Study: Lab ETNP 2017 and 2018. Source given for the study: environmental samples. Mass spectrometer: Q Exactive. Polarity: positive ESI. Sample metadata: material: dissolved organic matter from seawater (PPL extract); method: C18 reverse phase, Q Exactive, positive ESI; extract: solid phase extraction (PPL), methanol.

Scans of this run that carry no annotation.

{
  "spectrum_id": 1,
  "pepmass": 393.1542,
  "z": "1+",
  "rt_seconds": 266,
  "ions": [[241.1230,21],[255.1388,18],[283.1328,21],[297.1109,17],[311.1284,18],[315.1245,20],[329.1407,26],[333.0987,17],[343.1199,24],[347.1519,24],[361.1373,25],[375.1499,37],[375.1918,19],[393.1584,100]]
}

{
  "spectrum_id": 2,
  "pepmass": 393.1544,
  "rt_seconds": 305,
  "ions": [[213.0906,21],[227.1070,20],[241.1227,20],[255.1378,21],[269.1175,27],[297.1128,22],[311.1282,19],[315.1250,27],[329.1389,24],[333.1370,21],[357.1338,26],[361.1364,30],[375.1431,35],[393.1584,100]]
}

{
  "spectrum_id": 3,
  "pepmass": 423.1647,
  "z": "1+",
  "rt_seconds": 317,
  "ions": [[243.1017,43],[253.1225,55],[257.1177,54],[271.1334,52],[281.1176,50],[285.1136,69],[299.1281,76],[313.1441,43],[327.1228,79],[331.1192,41],[345.1372,50],[373.1309,42],[391.1439,62],[405.1555,100]]
}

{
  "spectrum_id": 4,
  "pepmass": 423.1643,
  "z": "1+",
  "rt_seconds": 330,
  "ions": [[215.1072,54],[227.1066,42],[241.1221,46],[267.1025,44],[271.1332,40],[285.1124,68],[299.1282,67],[313.1442,62],[327.1228,57],[345.1335,79],[359.1489,53],[373.1288,51],[387.1451,52],[405.1509,100]]
}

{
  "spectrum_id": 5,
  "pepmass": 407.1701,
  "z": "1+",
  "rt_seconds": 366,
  "ions": [[241.1224,23],[255.1021,20],[269.1170,30],[283.1325,19],[301.1432,25],[311.1277,20],[311.1656,17],[329.1388,37],[347.1512,21],[357.1342,17],[371.1476,20],[375.1458,24],[389.1554,31],[407.1746,100]]
}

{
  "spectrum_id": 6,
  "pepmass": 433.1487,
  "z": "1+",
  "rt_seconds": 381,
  "ions": [[179.0705,64],[209.1323,63],[227.1063,72],[237.1278,64],[265.1221,60],[297.1136,58],[311.1638,64],[313.1425,61],[325.1439,79],[339.1603,76],[343.1544,63],[357.1703,72],[375.1428,70],[417.1908,100]]
}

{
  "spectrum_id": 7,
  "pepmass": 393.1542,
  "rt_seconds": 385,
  "ions": [[211.1118,23],[227.1068,28],[241.1236,32],[255.1021,26],[255.1377,25],[269.1179,24],[273.1126,22],[287.1281,26],[297.1498,23],[315.1222,33],[315.1587,28],[333.1343,27],[375.1423,22],[393.1520,100]]
}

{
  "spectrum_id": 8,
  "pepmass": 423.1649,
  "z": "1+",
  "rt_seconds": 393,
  "ions": [[271.1332,31],[285.1131,24],[299.1270,20],[303.1236,19],[313.1445,21],[327.1222,20],[327.1595,21],[331.1552,21],[345.1331,21],[359.1861,20],[363.1436,21],[391.1406,22],[405.1520,20],[423.1618,100]]
}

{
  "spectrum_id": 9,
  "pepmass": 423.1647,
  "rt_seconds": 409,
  "ions": [[225.0909,21],[239.1073,18],[241.1235,19],[267.1382,19],[271.1328,24],[285.1136,19],[285.1475,17],[313.1434,25],[317.1390,20],[327.1595,25],[359.1864,19],[363.1449,19],[391.1384,21],[423.1618,100]]
}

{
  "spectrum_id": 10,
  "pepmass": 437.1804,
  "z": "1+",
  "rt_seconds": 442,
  "ions": [[211.1122,19],[253.1234,17],[299.1277,18],[313.1440,19],[327.1590,14],[331.1531,15],[341.1392,18],[341.1752,17],[345.1332,18],[345.1694,15],[359.1488,26],[387.1416,15],[405.1528,15],[437.1838,100]]
}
